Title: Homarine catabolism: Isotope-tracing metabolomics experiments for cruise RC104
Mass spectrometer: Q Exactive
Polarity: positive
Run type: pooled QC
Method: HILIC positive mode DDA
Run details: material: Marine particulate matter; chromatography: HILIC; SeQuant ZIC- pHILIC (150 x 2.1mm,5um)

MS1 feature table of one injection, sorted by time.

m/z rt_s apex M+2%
275.175 331 8.7e3 -
136.971 331 8.0e3 -
123.941 332 3.0e4 -
404.032 332 1.0e4 -
157.097 332 7.7e3 -
131.043 334 2.4e4 -
154.118 334 1.9e4 -
427.107 334 9.4e3 -
142.086 334 8.7e3 -
316.971 335 9.0e3 -
100.040 337 1.9e4 -
143.081 338 1.5e4 -
117.066 338 1.4e4 -
209.052 341 5.4e4 -
208.918 341 1.4e4 -
324.073 341 1.1e4 -
304.248 341 7.9e3 -
83.257 341 7.7e3 -
408.222 344 3.9e4 -
188.024 344 1.4e4 -
137.107 344 1.4e4 -
140.143 344 8.8e3 -
174.185 344 8.1e3 -
84.058 345 4.8e4 -
225.029 345 1.4e4 -
380.191 347 2.1e4 -
60.045 347 1.5e4 -
116.126 347 1.3e4 -
521.358 347 1.0e4 -
300.155 347 8.0e3 -
262.143 347 7.8e3 -
156.138 347 7.8e3 -
227.154 348 8.2e3 -
103.956 348 7.8e3 -
260.160 349 2.3e4 -
332.185 349 1.5e4 -
176.143 349 1.2e4 -
143.154 349 1.1e4 -
400.244 349 1.1e4 -
409.225 349 8.9e3 -
